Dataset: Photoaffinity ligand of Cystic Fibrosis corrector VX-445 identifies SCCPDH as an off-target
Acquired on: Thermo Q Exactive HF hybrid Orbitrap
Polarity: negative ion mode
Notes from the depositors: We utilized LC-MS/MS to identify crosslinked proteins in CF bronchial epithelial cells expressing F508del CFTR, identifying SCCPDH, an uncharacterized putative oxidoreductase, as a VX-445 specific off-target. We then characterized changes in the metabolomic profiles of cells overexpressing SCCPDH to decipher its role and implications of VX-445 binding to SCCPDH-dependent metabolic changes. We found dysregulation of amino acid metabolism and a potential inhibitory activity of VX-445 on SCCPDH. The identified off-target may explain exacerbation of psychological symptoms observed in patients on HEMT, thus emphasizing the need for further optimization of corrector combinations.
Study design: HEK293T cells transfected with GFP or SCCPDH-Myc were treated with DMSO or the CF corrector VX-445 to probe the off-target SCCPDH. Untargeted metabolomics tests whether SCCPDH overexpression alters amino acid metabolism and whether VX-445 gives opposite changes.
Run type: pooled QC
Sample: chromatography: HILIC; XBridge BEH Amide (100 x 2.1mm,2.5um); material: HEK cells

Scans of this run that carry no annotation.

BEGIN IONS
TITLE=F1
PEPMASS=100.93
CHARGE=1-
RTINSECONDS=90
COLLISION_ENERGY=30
51.04 110
52.84 107
53.59 109
61.85 103
84.78 110
100.90 172
100.93 999
END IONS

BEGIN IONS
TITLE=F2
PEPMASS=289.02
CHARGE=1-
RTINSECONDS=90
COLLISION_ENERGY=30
57.34 191
67.17 192
69.15 190
73.56 190
81.09 200
95.51 191
95.73 201
129.01 176
170.39 204
210.44 322
210.46 261
225.01 256
228.99 479
249.00 645
268.98 182
288.99 999
289.09 216
END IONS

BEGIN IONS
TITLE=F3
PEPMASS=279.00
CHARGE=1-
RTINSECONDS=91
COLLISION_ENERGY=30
50.30 224
59.77 205
88.15 216
93.00 287
101.09 247
114.47 221
182.50 257
190.99 264
192.99 214
204.20 226
238.99 612
278.99 999
END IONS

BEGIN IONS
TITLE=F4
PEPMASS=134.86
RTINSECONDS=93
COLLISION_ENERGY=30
60.96 29
94.24 36
115.68 31
130.05 32
134.86 999
135.05 35
END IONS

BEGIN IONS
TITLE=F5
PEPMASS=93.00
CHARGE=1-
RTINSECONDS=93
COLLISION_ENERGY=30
56.93 97
63.64 129
67.13 101
82.24 108
84.10 112
93.00 999
93.01 203
93.03 194
END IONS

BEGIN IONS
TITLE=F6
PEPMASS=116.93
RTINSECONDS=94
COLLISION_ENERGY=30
63.48 21
66.82 19
87.04 20
99.93 254
116.93 999
117.00 34
END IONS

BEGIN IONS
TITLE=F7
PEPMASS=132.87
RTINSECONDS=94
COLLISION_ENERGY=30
52.74 22
56.59 25
61.70 22
72.46 23
87.32 25
103.36 23
132.87 999
END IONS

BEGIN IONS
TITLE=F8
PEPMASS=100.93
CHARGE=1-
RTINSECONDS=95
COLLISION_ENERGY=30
56.05 136
58.11 147
80.70 152
87.53 149
88.02 151
100.90 279
100.93 999
END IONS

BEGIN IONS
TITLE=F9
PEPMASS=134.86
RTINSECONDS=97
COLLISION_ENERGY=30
51.77 27
60.09 25
134.86 999
134.89 44
135.05 31
END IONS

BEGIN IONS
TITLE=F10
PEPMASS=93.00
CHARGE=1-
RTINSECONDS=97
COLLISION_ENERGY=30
62.25 85
65.01 103
68.29 93
69.17 85
93.00 999
93.03 190
END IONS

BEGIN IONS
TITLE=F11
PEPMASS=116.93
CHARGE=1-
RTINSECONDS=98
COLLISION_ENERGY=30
59.01 26
85.76 17
99.93 244
116.93 999
END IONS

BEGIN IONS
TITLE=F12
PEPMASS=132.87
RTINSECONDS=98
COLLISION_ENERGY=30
50.65 23
53.91 25
57.18 28
64.50 26
68.24 29
102.77 28
115.31 29
115.99 26
118.60 26
132.87 999
END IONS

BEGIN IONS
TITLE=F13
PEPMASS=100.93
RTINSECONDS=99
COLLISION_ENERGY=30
54.57 122
57.03 603
70.84 132
100.93 999
END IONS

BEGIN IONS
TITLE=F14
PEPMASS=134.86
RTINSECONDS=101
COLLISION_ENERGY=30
51.04 30
52.71 26
64.76 32
70.87 31
71.81 26
74.95 28
77.45 26
77.91 26
84.78 25
130.26 26
134.86 999
END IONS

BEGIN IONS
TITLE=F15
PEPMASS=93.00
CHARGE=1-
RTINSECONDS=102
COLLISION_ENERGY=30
50.32 90
56.89 82
59.49 82
63.89 81
65.01 99
65.92 87
93.00 999
END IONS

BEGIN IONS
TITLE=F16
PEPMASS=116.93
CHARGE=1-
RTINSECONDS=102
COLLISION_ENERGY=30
51.17 17
59.01 65
66.18 18
72.60 21
74.27 17
94.53 17
99.93 260
116.93 999
117.00 22
END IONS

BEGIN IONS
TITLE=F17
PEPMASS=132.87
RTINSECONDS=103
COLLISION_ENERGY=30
61.92 27
70.25 29
71.01 27
83.74 34
130.65 30
132.87 999
END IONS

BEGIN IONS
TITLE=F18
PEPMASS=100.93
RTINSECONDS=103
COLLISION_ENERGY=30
57.03 472
60.86 143
65.03 115
67.86 121
80.36 127
100.90 217
100.93 999
END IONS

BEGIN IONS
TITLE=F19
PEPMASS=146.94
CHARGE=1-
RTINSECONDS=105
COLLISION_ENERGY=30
58.96 483
60.61 221
61.99 535
62.66 222
62.66 246
69.00 721
87.93 551
90.93 320
102.95 999
146.99 988
END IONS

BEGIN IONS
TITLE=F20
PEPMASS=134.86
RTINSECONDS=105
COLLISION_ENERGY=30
57.36 28
67.00 34
120.09 28
121.61 33
134.86 999
135.05 35
END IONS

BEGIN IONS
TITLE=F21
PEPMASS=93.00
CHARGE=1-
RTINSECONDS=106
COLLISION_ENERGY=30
65.01 167
93.00 999
93.01 127
END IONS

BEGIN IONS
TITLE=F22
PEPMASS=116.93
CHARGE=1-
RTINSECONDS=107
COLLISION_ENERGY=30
64.02 17
66.24 19
67.19 20
70.07 19
71.05 28
73.03 31
99.93 250
116.93 999
117.00 22
END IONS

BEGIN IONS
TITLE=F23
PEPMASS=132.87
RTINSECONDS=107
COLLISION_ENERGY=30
58.51 29
87.94 26
132.87 999
END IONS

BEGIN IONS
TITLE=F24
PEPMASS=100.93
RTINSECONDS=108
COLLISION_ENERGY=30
57.61 205
94.33 207
100.93 999
END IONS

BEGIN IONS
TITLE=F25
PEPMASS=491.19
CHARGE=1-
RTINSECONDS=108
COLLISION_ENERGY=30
59.48 22
69.61 22
92.39 24
144.94 22
168.10 57
184.58 21
190.03 21
202.09 134
245.09 999
352.34 22
END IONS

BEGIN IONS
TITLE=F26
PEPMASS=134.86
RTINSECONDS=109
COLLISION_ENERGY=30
51.39 27
53.31 21
111.71 26
120.50 26
134.86 999
134.89 37
END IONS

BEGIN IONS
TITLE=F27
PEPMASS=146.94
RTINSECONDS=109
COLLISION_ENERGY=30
58.96 411
69.00 473
70.81 295
76.96 289
79.09 292
79.49 322
86.86 300
87.93 352
102.95 708
114.15 315
146.99 999
END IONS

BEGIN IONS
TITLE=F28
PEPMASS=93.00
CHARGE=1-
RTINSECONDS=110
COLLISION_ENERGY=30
52.05 84
65.01 144
93.00 999
END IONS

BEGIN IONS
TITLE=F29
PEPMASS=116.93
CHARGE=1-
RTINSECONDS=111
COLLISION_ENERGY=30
56.89 23
58.86 15
69.30 20
71.05 17
71.05 109
73.03 17
76.86 20
99.93 268
116.93 999
117.00 34
117.06 42
END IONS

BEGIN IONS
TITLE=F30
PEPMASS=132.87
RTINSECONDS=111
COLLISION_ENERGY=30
51.94 25
54.68 28
62.33 24
77.94 28
81.10 25
92.44 26
93.23 32
132.87 999
END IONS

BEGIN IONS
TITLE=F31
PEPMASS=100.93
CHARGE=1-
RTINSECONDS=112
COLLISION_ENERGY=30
53.79 135
53.94 134
72.58 139
77.85 144
79.51 128
91.35 149
100.93 999
END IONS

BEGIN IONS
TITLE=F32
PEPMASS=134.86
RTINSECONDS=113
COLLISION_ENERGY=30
61.77 27
61.98 23
126.85 25
134.86 999
135.05 29
END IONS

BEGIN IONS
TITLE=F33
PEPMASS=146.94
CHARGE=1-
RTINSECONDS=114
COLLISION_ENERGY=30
51.70 198
58.96 562
61.99 492
69.00 445
74.65 245
75.39 230
87.93 432
93.63 209
101.90 243
102.95 999
106.50 228
106.79 226
126.88 218
146.99 934
END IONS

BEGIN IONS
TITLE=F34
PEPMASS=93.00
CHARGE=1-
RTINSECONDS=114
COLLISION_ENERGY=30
51.70 96
56.54 90
93.00 999
93.01 132
END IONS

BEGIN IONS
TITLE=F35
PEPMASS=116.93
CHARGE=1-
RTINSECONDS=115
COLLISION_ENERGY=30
71.05 117
73.03 999
99.01 98
99.93 209
116.93 815
117.00 24
117.02 115
117.06 76
END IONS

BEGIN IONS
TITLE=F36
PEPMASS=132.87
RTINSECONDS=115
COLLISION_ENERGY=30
57.64 27
60.95 25
67.48 24
73.73 27
79.64 27
80.41 27
81.67 27
89.53 25
132.87 999
END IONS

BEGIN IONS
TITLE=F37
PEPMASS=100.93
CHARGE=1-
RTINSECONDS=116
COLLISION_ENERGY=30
50.68 189
51.48 163
70.37 190
82.43 172
86.77 179
100.93 999
END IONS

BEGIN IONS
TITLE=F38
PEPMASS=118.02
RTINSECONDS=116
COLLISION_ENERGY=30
61.69 57
61.80 54
65.75 61
73.03 311
74.03 999
85.05 70
100.01 109
117.93 277
118.02 152
END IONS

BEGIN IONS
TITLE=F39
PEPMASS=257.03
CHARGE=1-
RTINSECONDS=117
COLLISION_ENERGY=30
73.03 240
99.01 38
116.93 46
117.02 999
216.99 30
237.00 35
256.98 34
257.03 29
END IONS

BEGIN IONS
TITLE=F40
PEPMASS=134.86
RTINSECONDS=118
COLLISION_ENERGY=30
65.44 25
67.00 30
80.58 22
134.86 999
134.89 32
END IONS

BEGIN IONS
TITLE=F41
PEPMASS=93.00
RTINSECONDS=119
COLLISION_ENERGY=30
93.00 999
93.01 131
END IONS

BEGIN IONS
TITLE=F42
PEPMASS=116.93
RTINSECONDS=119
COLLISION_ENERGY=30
73.03 999
99.01 88
116.93 53
117.02 131
END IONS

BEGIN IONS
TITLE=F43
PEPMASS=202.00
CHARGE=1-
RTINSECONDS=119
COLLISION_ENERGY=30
51.00 27
53.68 29
57.08 26
61.99 166
73.03 333
88.92 30
99.01 41
116.93 35
117.02 999
134.96 29
145.72 28
156.55 27
157.38 30
END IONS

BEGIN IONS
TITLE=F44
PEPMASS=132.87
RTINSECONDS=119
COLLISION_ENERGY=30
101.40 24
126.05 25
132.87 999
END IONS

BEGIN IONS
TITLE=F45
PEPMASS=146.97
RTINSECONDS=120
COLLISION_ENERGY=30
58.96 41
61.99 999
63.83 32
67.07 35
69.00 62
87.26 34
101.69 38
102.95 75
120.82 30
138.78 34
146.99 98
END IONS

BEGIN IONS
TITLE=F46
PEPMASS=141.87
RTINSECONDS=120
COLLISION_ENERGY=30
71.52 381
141.87 999
END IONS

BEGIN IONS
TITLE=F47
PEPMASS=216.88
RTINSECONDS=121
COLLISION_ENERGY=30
61.99 316
67.48 24
116.93 68
122.89 32
124.89 977
128.96 68
148.41 29
170.89 159
172.95 85
188.89 999
197.00 37
216.88 45
216.99 135
END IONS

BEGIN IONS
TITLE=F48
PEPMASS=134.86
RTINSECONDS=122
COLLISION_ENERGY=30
53.04 31
69.51 30
99.87 27
108.10 26
134.86 999
134.89 151
END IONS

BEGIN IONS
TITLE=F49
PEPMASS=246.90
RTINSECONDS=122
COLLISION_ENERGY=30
53.58 43
59.06 41
61.99 999
72.38 43
91.93 42
98.83 58
100.71 45
134.42 59
178.99 61
199.00 54
200.90 348
206.99 90
208.67 50
226.99 100
246.89 398
247.00 182
END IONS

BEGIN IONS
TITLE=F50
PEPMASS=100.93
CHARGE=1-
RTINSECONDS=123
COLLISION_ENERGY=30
79.35 270
85.15 233
87.80 219
100.93 999
END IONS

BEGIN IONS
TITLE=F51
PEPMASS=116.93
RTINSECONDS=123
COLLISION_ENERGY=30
73.03 999
99.01 108
99.93 95
116.93 319
117.02 114
END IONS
